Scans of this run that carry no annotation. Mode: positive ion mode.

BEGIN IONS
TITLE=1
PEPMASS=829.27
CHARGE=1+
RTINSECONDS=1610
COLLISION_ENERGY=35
271.27 8
272.31 11
273.29 11
282.30 32
283.16 69
284.18 100
285.14 73
286.19 16
349.07 8
366.24 22
367.20 32
368.20 19
463.30 7
464.22 28
465.17 41
466.35 27
786.36 10
812.68 8
END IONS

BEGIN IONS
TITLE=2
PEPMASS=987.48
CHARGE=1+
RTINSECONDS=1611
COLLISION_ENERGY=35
455.30 43
473.30 28
501.21 44
518.97 64
706.39 33
707.47 31
752.39 27
761.12 27
788.79 38
806.64 56
807.32 76
825.11 100
940.40 22
941.38 24
951.13 47
967.57 35
968.57 55
969.30 69
END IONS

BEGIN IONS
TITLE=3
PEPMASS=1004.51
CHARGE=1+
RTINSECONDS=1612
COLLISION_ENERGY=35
473.28 30
501.28 21
564.34 23
719.65 33
721.61 61
725.51 100
726.50 83
773.43 21
826.26 32
827.77 20
899.36 20
926.31 27
930.68 34
941.60 46
958.87 49
959.60 27
972.21 77
986.56 92
END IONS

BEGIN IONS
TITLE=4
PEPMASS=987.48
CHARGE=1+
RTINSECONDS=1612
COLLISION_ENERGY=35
407.81 33
564.23 27
665.21 27
703.46 31
706.38 32
707.46 37
812.00 28
816.71 45
841.62 92
912.42 73
943.71 96
952.82 27
958.97 100
963.77 70
969.37 63
970.28 69
971.62 33
975.66 30
END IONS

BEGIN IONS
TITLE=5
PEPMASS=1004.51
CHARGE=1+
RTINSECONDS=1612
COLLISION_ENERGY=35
400.36 19
519.31 31
613.48 42
661.01 24
720.34 34
721.54 36
724.65 25
726.56 36
727.58 42
777.63 17
792.05 31
837.61 22
937.64 18
960.51 42
961.39 20
972.41 22
973.29 31
987.52 100
END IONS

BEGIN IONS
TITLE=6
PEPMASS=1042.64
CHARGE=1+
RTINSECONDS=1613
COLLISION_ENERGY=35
674.34 6
683.91 6
720.37 7
727.70 24
728.65 34
729.53 34
730.50 42
731.59 19
732.74 6
766.31 6
981.56 39
982.63 33
983.76 7
984.63 11
998.35 100
999.44 6
1025.95 9
1026.71 10
END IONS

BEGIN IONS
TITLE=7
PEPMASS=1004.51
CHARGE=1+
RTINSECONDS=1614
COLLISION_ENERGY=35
455.33 8
457.09 6
468.86 4
519.04 7
680.83 4
725.39 6
743.44 5
760.87 5
771.02 5
779.12 4
789.14 14
807.04 27
824.16 8
824.94 100
968.77 7
984.45 5
985.46 7
986.66 6
END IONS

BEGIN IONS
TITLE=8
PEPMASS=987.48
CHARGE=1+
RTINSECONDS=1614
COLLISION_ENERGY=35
568.37 39
577.94 39
603.43 41
609.79 46
672.74 40
682.33 57
694.33 40
704.12 69
708.39 84
786.59 47
792.80 38
822.02 54
865.41 48
899.07 54
908.80 69
927.53 100
956.58 44
969.40 45
END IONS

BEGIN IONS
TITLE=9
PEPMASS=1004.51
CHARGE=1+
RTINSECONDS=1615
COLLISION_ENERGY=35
414.20 18
613.32 24
660.89 16
727.62 29
753.57 38
773.85 24
794.34 19
841.25 21
846.27 18
922.58 22
944.59 25
957.25 31
961.60 25
973.40 65
974.28 18
978.32 16
987.32 100
993.21 24
END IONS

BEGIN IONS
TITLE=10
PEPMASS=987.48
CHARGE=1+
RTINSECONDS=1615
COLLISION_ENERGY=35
535.33 17
586.36 16
642.46 23
684.21 21
710.74 41
767.61 16
775.32 45
784.89 15
820.96 29
846.47 18
869.80 20
897.93 49
913.25 19
925.86 27
943.63 59
944.62 22
969.43 42
970.26 100
END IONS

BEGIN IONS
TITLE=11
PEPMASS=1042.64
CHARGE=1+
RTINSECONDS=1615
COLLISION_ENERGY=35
720.46 7
728.02 10
728.72 25
729.62 33
730.59 40
731.38 11
737.41 8
818.77 4
877.84 7
979.11 5
981.67 14
982.57 14
983.23 5
984.57 6
998.34 100
999.60 17
1011.26 4
1026.47 17
END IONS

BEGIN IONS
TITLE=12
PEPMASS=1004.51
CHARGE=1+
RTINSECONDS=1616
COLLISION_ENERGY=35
439.49 10
455.29 10
457.21 39
501.19 11
503.10 14
567.36 10
602.99 13
631.38 11
649.01 30
679.06 8
725.46 8
760.97 8
806.98 32
824.93 100
969.23 7
984.24 11
985.20 9
986.45 12
END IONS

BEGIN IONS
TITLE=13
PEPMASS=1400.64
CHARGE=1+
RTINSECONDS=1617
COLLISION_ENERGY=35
855.95 74
908.21 15
1040.99 41
1158.29 46
1338.68 67
1354.68 26
1355.60 88
1369.70 100
1382.83 15
END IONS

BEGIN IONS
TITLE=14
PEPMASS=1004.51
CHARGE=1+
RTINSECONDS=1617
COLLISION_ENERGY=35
393.46 49
705.05 50
726.48 59
727.75 39
733.34 41
745.39 100
792.66 58
854.98 42
922.45 55
924.52 48
943.42 51
955.29 49
960.11 48
961.28 39
973.48 75
980.70 75
986.86 68
987.66 84
END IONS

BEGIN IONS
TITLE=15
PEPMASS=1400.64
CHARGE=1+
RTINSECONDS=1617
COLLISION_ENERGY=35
481.18 52
485.29 51
613.65 38
750.49 43
790.38 46
1057.65 64
1073.26 39
1076.02 73
1188.53 36
1191.55 100
1196.46 99
1211.67 49
1296.48 35
1312.27 40
1353.78 46
1356.61 45
1357.63 57
1369.80 38
END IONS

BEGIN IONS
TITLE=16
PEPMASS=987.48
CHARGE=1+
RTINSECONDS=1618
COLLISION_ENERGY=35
432.72 38
441.26 33
703.68 51
707.48 68
709.38 49
726.64 44
733.65 41
824.56 47
843.55 40
855.01 49
864.15 49
879.43 28
881.61 55
895.37 33
941.35 100
942.50 71
950.70 36
969.35 40
END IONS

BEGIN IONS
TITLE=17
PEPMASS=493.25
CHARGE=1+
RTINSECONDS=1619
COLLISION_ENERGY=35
246.15 20
247.12 23
248.13 13
351.44 12
352.28 61
353.12 86
354.13 62
370.08 28
371.12 42
372.10 29
458.02 16
458.83 100
459.84 94
460.99 17
476.39 44
477.06 83
477.99 83
479.02 18
END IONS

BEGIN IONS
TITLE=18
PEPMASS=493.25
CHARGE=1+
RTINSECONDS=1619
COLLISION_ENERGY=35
245.27 16
246.17 19
247.08 13
264.11 6
351.17 25
352.14 88
353.13 53
354.08 14
369.09 7
370.06 36
371.06 18
372.15 6
449.29 6
457.13 7
457.87 35
458.87 100
475.89 40
476.93 90
END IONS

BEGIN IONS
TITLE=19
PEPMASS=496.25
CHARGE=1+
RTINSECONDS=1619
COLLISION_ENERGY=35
247.16 26
248.17 23
265.10 9
352.47 7
353.33 45
354.13 99
355.14 38
371.21 22
372.15 40
373.06 16
438.15 8
451.32 16
459.00 8
459.91 53
460.87 90
477.28 10
478.08 67
479.00 100
END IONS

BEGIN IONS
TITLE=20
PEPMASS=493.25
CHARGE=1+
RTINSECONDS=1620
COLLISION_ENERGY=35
171.20 6
244.18 8
245.15 22
246.14 13
350.16 10
351.10 70
352.09 66
353.13 24
368.13 6
369.10 30
370.14 31
371.17 10
448.26 7
456.92 16
457.87 100
474.40 7
475.20 36
475.98 81
END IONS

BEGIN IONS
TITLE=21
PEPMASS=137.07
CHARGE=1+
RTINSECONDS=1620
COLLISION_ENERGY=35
81.01 3
89.96 100
90.99 4
95.04 6
109.11 2
118.94 5
120.08 7
END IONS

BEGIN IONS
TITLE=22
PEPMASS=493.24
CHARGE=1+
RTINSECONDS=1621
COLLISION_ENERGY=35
246.26 19
247.22 27
248.21 9
351.58 10
352.32 60
353.21 86
354.10 64
355.10 13
370.08 24
371.12 45
372.08 31
458.84 100
459.90 83
461.04 20
476.18 21
477.09 95
478.03 66
479.08 16
END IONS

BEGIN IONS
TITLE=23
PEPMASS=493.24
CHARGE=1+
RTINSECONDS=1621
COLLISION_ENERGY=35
245.22 15
246.13 23
247.17 13
264.16 8
351.30 31
352.16 82
353.13 59
354.11 13
369.42 8
370.16 39
371.14 26
449.31 6
457.18 5
457.86 38
458.88 100
475.29 6
475.99 49
477.03 90
END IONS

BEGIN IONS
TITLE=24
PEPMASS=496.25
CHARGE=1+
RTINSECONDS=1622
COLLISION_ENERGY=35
246.23 6
247.16 28
248.12 19
265.14 6
353.23 50
354.15 100
355.11 38
371.08 15
372.07 40
373.08 16
450.27 5
451.34 14
459.14 8
459.93 55
460.95 89
477.28 9
477.96 57
478.94 89
END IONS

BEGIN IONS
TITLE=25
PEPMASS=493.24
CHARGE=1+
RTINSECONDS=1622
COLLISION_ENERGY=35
244.13 9
245.17 17
246.17 13
247.20 7
263.15 5
351.04 78
352.05 57
353.11 20
368.41 5
369.19 27
370.12 25
371.10 12
447.15 7
448.32 7
456.58 15
457.84 100
475.20 31
475.99 76
END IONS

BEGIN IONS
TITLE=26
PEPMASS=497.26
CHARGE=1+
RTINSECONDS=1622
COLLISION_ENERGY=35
248.16 22
249.13 9
346.36 7
354.32 30
355.18 100
356.24 18
372.48 17
373.16 40
391.31 7
451.35 8
452.27 33
453.29 11
460.05 10
460.82 25
461.76 82
478.44 12
479.13 44
480.04 71
END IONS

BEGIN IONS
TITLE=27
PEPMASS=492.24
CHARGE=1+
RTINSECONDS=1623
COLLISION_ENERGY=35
245.21 18
246.19 26
247.23 16
351.22 49
352.27 100
353.17 71
354.12 27
369.16 23
370.08 38
371.07 36
456.70 25
457.76 85
458.85 90
460.01 30
475.30 65
476.13 78
477.05 66
478.04 22
END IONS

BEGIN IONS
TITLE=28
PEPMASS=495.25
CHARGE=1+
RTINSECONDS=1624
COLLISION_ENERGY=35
246.13 17
247.11 19
248.19 8
265.03 5
353.05 100
354.19 44
370.44 10
371.14 29
372.19 16
373.19 4
450.28 10
451.46 6
458.26 4
458.92 6
459.86 86
476.34 4
477.19 17
478.06 78
END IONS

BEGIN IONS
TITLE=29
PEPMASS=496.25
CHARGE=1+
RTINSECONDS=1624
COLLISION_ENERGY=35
247.11 27
248.19 23
265.14 8
353.43 26
354.15 100
355.17 36
371.46 9
372.12 43
373.23 17
438.29 7
451.41 23
452.28 7
460.07 34
460.85 97
464.18 7
477.82 30
478.53 37
479.14 88
END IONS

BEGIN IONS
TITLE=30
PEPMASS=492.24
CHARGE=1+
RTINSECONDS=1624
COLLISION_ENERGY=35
171.15 15
244.02 13
245.20 21
246.17 15
351.01 94
352.15 69
353.09 26
369.09 39
370.11 30
371.08 14
447.27 14
448.31 12
456.31 10
457.23 37
458.06 80
474.34 10
475.11 46
475.91 100
END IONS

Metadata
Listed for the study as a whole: Medicago truncatula, blank sample
Acquired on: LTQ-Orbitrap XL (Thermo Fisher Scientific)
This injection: treatment: 13C-labeled; organism: Medicago truncatula; tissue: shoot; cultivar: Jemalong A17
Study: Medicago truncatula shoot metabolite analysis using stable isotopes
